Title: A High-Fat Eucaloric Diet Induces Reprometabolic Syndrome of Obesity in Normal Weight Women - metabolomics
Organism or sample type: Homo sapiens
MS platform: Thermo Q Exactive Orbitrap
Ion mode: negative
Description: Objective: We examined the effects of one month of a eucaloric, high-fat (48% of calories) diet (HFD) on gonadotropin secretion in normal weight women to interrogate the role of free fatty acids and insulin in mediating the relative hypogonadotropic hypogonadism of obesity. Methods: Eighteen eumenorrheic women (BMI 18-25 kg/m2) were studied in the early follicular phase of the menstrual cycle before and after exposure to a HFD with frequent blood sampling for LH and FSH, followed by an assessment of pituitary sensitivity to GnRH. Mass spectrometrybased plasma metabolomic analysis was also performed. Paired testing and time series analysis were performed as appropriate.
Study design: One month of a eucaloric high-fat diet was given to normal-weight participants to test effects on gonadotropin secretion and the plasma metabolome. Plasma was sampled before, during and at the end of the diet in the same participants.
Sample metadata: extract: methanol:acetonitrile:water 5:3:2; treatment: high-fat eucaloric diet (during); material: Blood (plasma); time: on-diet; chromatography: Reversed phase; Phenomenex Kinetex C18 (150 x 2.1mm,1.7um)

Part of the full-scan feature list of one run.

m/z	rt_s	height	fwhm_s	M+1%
94.979	108	4.3e6	6	-
155.001	108	1.7e6	23	3
140.985	108	1.0e6	19	-
449.151	109	7.5e5	2	19
106.040	111	3.8e6	6	-
112.984	111	3.7e6	21	-
363.061	111	1.2e6	3	19
194.905	111	1.2e6	7	-
118.926	111	6.5e5	7	-
115.075	111	5.4e5	10	9
175.079	111	5.1e5	5	11
76.969	111	6.0e5	3	-
242.176	112	1.9e6	4	14
300.044	112	1.2e6	5	-
261.060	112	9.2e5	5	-
377.077	112	6.1e5	4	-
299.045	112	1.0e7	5	-
121.028	112	2.7e6	5	8
307.065	112	2.0e6	5	10
146.024	112	1.9e6	4	9
377.022	112	1.8e6	4	22
301.041	112	1.0e6	5	7
345.050	112	8.4e5	6	18
339.003	112	8.3e5	5	20
76.969	112	8.1e5	3	-
367.032	112	8.0e5	5	16
359.066	112	7.2e5	8	23
503.109	112	5.1e5	4	46
265.148	113	4.7e6	2	11
297.153	113	1.9e6	2	17
277.185	113	6.4e5	3	17
239.078	113	1.1e8	4	3
285.083	113	5.9e7	4	9
299.099	113	5.3e7	4	11
240.077	113	7.5e6	4	20
443.142	113	5.4e6	3	29
275.055	113	3.6e6	4	4
143.107	113	3.2e6	5	8
221.067	113	2.5e6	4	-
267.073	113	9.0e5	4	-
321.081	113	7.7e5	5	-
302.074	113	7.5e5	5	-
116.927	114	2.1e7	17	-
469.172	114	1.1e6	3	26
134.893	114	9.9e5	8	-
309.174	114	8.3e5	2	17
225.062	114	5.2e5	2	-
311.169	115	5.5e6	2	17
165.040	115	1.3e6	2	-
169.065	115	2.2e6	2	-
267.124	115	1.1e6	3	15
297.075	116	6.7e5	4	16
170.073	116	1.8e7	4	13
185.096	116	1.3e7	4	14
144.044	116	8.1e6	2	10
229.087	116	3.7e6	3	16
325.185	116	4.6e6	2	20
169.065	116	2.9e6	2	15
293.180	116	9.7e5	2	15
158.036	116	9.4e5	3	12
391.195	117	4.7e5	4	27
161.099	117	4.9e6	6	7
540.331	117	3.2e6	7	28
554.347	117	3.4e6	7	30
834.530	117	1.7e6	9	54
221.121	118	2.3e7	6	8
207.105	118	5.7e6	7	9
339.200	118	2.4e6	2	23
283.104	118	7.8e5	5	-
237.098	118	7.5e5	5	6
222.121	118	6.3e5	7	-
158.060	118	3.1e6	3	12
476.279	118	7.2e5	3	28
333.208	119	1.3e6	2	22
578.347	120	2.0e6	6	33
564.331	120	1.7e6	6	30
443.142	122	1.6e6	13	27
106.040	124	6.3e6	5	-
143.107	124	3.0e6	5	9
239.060	125	8.7e6	2	2
223.028	125	1.7e6	2	4
240.059	125	1.1e6	2	11
357.123	126	5.7e5	8	-
826.562	126	1.2e6	25	55
160.956	126	7.3e5	2	7
446.171	127	5.4e5	14	-
222.077	127	6.0e5	2	11
365.165	128	6.0e6	10	22
429.181	128	2.5e6	9	27
443.196	128	1.2e6	9	27
405.268	128	7.1e5	8	25
431.185	128	1.8e6	2	20
445.201	128	1.7e6	2	21
383.175	128	1.6e6	9	21
193.123	128	6.8e5	3	15
419.284	128	6.2e5	7	26
227.165	128	8.8e5	3	16
473.219	129	6.7e5	4	28
169.123	130	2.9e6	3	11
864.577	130	5.5e5	24	-
157.122	130	1.2e7	2	10
194.082	130	6.4e5	2	9
840.577	131	1.7e6	24	54
119.034	131	4.7e5	29	-
411.170	132	2.0e6	15	25
503.163	132	7.2e5	8	34
489.148	132	6.5e5	9	30
313.079	132	3.9e6	2	-
314.078	132	6.9e5	2	-
315.076	132	5.3e5	2	-
195.138	133	7.7e5	2	16
311.223	133	5.9e5	3	23
351.203	133	8.9e6	15	20
790.540	133	7.4e5	22	48
866.592	133	4.7e5	24	-
520.394	133	4.6e5	17	-
306.201	133	4.5e5	15	-
183.138	134	8.7e5	2	11
83.024	134	5.9e6	7	-
106.040	134	1.7e7	6	-
391.289	134	4.9e5	13	24
171.138	135	8.7e6	2	10
365.219	137	6.7e6	15	20
305.198	137	3.5e6	15	-
425.186	137	1.3e6	17	-
269.213	137	6.7e5	3	19
403.289	137	6.1e5	19	-
353.199	137	5.6e5	15	-
197.154	138	1.4e6	4	11
122.035	138	7.9e5	5	-
165.040	139	3.8e6	2	3
83.024	140	7.7e6	7	-
185.154	140	1.0e6	4	14
297.244	140	4.8e5	4	21
223.170	141	1.0e6	2	14
205.159	142	9.5e5	2	14
250.145	142	7.5e5	2	-
83.024	142	8.1e6	14	-
198.078	143	1.2e6	5	-
200.094	143	1.1e6	5	-
135.066	143	9.3e5	5	-
174.078	143	8.1e5	7	-
225.089	143	7.9e5	5	-
188.093	143	7.0e5	5	9
212.094	143	6.1e5	7	13
183.067	143	5.6e5	7	-
189.078	143	5.5e5	7	-
162.078	143	4.7e5	7	-
160.062	143	4.6e5	7	-
199.170	145	9.4e6	2	12
297.244	145	6.1e5	3	-
122.035	146	1.1e6	5	-
467.287	147	1.3e7	25	30
453.271	147	8.1e6	25	28
225.186	147	3.9e6	2	15
407.266	147	2.3e6	25	25
470.261	147	1.3e6	18	28
443.243	147	1.1e6	25	-
445.239	147	4.5e5	23	26
239.060	148	6.1e5	3	-
135.066	149	9.6e5	22	-
108.055	149	6.9e5	22	-
695.313	151	2.0e6	2	39
681.297	151	1.1e6	2	38
213.186	151	6.8e5	4	18
277.217	152	1.4e7	2	20
607.514	152	4.9e5	2	46
327.233	153	1.8e6	2	22
106.040	156	5.6e7	4	-
105.044	156	1.0e6	12	-
96.055	156	7.4e5	18	-
100.998	157	6.3e5	2	-
303.233	158	6.5e6	2	22
227.201	158	2.0e7	2	16
557.497	158	1.0e6	2	43
329.249	159	8.4e5	2	26
134.893	159	7.5e5	11	-
132.055	160	5.5e6	17	7
130.040	160	3.9e6	14	-
109.039	160	3.8e6	82	6
120.055	160	3.7e6	16	7
118.040	160	3.3e6	15	-
124.050	160	3.1e6	35	-
147.067	160	3.1e6	20	-
159.067	160	3.0e6	14	-
171.067	160	3.0e6	8	10
144.056	160	1.6e6	11	9
198.078	160	1.5e6	10	11
148.051	160	1.5e6	20	9
173.082	160	1.5e6	17	10
150.066	160	1.4e6	22	-
161.082	160	1.4e6	22	-
123.055	160	1.4e6	32	6
200.094	160	1.4e6	8	14
146.071	160	1.2e6	5	-
82.028	160	1.2e6	30	-
138.066	160	1.1e6	82	-
134.071	160	1.1e6	22	-
177.077	160	9.4e5	22	-
174.078	160	9.0e5	21	9
175.062	160	8.8e5	11	-
188.093	160	8.8e5	5	-
185.083	160	8.7e5	5	-
90.008	160	8.3e5	2	-
212.094	160	8.0e5	8	-
162.066	160	7.1e5	16	-
189.077	160	7.1e5	13	-
239.105	160	6.8e5	2	-
183.067	160	6.4e5	10	-
165.077	160	6.3e5	18	-
162.078	160	6.0e5	5	-
142.040	160	5.9e5	5	-
156.056	160	5.8e5	8	-
201.089	160	5.8e5	5	-
119.035	160	5.4e5	4	-
121.039	160	5.1e5	22	-
158.071	160	5.0e5	7	-
119.060	160	4.7e5	17	-
216.089	160	4.5e5	13	-
253.217	160	3.9e7	2	17
83.024	160	1.1e7	2	-
583.513	160	1.7e6	2	45
299.223	160	7.9e5	2	20
106.040	161	3.7e7	2	-
279.233	163	1.4e8	2	19
325.239	163	2.8e6	2	20
120.055	163	2.5e6	9	-
559.473	163	1.5e6	2	41
687.506	163	8.5e5	2	55
375.221	163	8.1e5	2	21
361.236	163	5.1e5	3	29
83.024	163	9.0e6	4	-
609.529	163	5.0e6	2	43
347.221	163	9.9e5	3	-
445.333	163	5.8e5	2	31
106.040	164	4.1e7	3	-
116.927	165	2.8e7	9	-
305.249	167	1.5e6	2	20
375.294	167	2.5e7	29	23
390.313	167	1.0e7	36	-
241.217	167	4.8e6	2	17
519.391	167	1.4e6	14	-
365.265	167	7.8e5	18	-
267.233	169	2.6e6	2	21
106.040	170	7.5e7	1	-
83.024	170	1.2e7	3	-
91.029	170	2.9e6	8	-
136.050	170	1.6e6	82	8
90.008	170	1.3e6	1	-
82.040	170	9.8e5	8	-
80.024	170	7.0e5	1	-
331.265	171	9.7e5	2	26
389.310	172	4.1e7	38	-
391.306	172	9.8e5	31	-
100.998	173	1.1e6	3	-
83.024	173	1.2e7	6	-
391.316	173	1.1e6	36	-
534.409	173	6.3e5	14	-
611.384	173	4.6e5	15	-
467.374	174	6.1e5	3	31
118.926	175	1.9e6	8	-
533.407	175	1.5e6	14	-
774.545	175	1.0e6	30	53
750.545	175	6.9e5	17	54
767.543	175	6.5e5	15	-
339.200	175	6.5e5	31	-
533.352	175	5.6e5	17	-
337.237	177	4.9e5	3	-
255.233	178	2.0e8	2	18
116.927	178	7.0e7	12	0
585.529	178	1.2e7	2	42
511.473	178	6.1e6	1	35
301.239	178	6.1e6	2	18
351.221	178	2.7e6	2	20
325.185	178	1.2e6	37	-
65.060	178	5.9e5	2	-
533.455	178	5.3e5	2	39
315.254	178	5.1e5	3	-
729.626	178	5.1e5	3	57
106.040	178	8.0e7	11	-
83.024	178	1.7e7	3	3
90.008	178	1.5e6	2	-
110.035	178	1.5e6	73	-
95.024	178	7.6e5	50	-
68.013	178	7.4e5	50	-
111.019	178	5.7e5	5	-
119.035	178	4.7e5	10	-
89.013	178	4.7e5	3	-
537.489	178	2.7e6	2	39
100.998	178	2.5e6	1	-
122.035	178	1.7e6	10	-
69.008	178	1.0e6	2	-
115.014	178	1.0e6	2	-
190.073	178	5.3e5	21	-
117.927	179	8.0e6	12	-
121.028	179	5.9e5	1	-
281.249	179	2.6e8	2	20
611.544	179	1.5e7	2	46
563.505	179	9.5e6	2	43
327.254	179	8.0e6	2	22
377.237	179	3.5e6	2	20
311.169	179	1.4e6	36	-
766.540	179	1.3e6	15	-
70.312	179	8.0e5	2	-
585.488	179	7.4e5	2	38
67.950	179	7.3e5	2	-
755.642	179	7.0e5	2	70
776.559	179	5.1e5	15	-
833.619	179	4.8e5	2	60
121.028	182	6.5e5	3	-
122.035	182	1.6e6	5	-
307.265	182	1.9e6	2	21
121.028	182	6.4e5	2	-
841.580	182	4.7e5	11	-
116.927	183	6.3e7	7	-
117.927	183	7.3e6	7	-
83.024	187	1.5e7	2	-
121.028	188	6.4e5	7	-
116.927	189	6.6e7	15	-
297.153	189	4.8e5	31	-
83.024	189	1.4e7	1	-
119.035	189	4.6e5	5	-
269.249	191	2.9e6	2	18
106.040	191	7.3e7	8	-
83.024	192	1.4e7	4	-
295.264	193	5.3e5	3	20
121.028	194	6.5e5	14	-
83.024	195	1.2e7	3	-
106.040	196	8.0e7	8	-
119.035	196	4.8e5	7	-
83.024	199	1.5e7	5	-
106.036	199	5.9e5	9	-
205.073	202	8.6e5	56	11
107.043	203	5.8e6	45	-
133.051	203	4.9e6	40	-
92.024	203	3.6e6	37	-
186.078	203	3.0e6	56	-
121.051	203	2.9e6	57	-
163.062	203	2.0e6	57	-
213.089	203	1.8e6	35	-
187.073	203	7.9e5	37	-
223.073	203	4.8e5	45	-
187.062	203	4.7e5	57	-
107.035	203	1.1e7	22	-
120.055	203	3.2e6	57	-
225.089	203	1.7e6	40	-
199.073	203	8.6e5	40	-
210.078	203	8.2e5	30	14
160.062	203	7.4e5	41	-
196.062	203	7.2e5	29	-
173.046	203	5.8e5	41	-
266.116	203	5.5e5	29	-
83.024	203	1.3e7	4	-
107.035	205	1.1e7	1	-
65.013	206	1.2e6	59	-
149.046	206	9.2e5	57	-
161.046	206	7.8e5	46	-
148.062	206	7.7e5	49	-
191.057	206	4.5e5	57	-
613.560	206	8.1e5	4	47
283.264	207	3.9e7	3	19
329.270	207	1.6e6	3	20
567.536	207	7.1e5	2	46
379.252	207	6.2e5	3	-
309.280	208	1.1e6	2	25
83.024	211	1.3e7	5	-
119.035	212	5.4e5	27	-
106.036	214	5.6e5	6	-
83.024	215	1.2e7	3	-
97.003	215	4.6e5	32	-
145.051	216	9.3e6	44	7
131.035	216	6.8e6	32	-
130.040	216	5.2e6	46	-
133.051	216	5.2e6	20	-
157.051	216	3.8e6	46	-
118.040	216	3.7e6	29	-
172.062	216	3.1e6	35	-
122.035	216	2.5e6	41	-
90.008	216	2.2e6	23	5
134.035	216	2.0e6	50	-
116.024	216	1.8e6	35	-
184.062	216	1.2e6	40	-
252.100	216	1.1e6	28	-
211.073	216	9.1e5	34	-
146.035	216	8.5e5	35	10
237.089	216	8.5e5	35	11
143.035	216	8.0e5	31	-
155.035	216	7.7e5	27	-
146.046	216	7.0e5	35	-
135.030	216	6.9e5	35	-
202.073	216	6.7e5	47	-
169.051	216	6.0e5	37	-
170.046	216	5.6e5	27	-
226.084	216	4.8e5	35	-
182.046	216	4.8e5	28	-
134.059	216	8.5e5	40	-
106.036	216	5.8e5	10	-
188.057	216	5.6e5	46	-
83.024	218	1.5e7	3	-
107.037	218	7.8e5	9	10
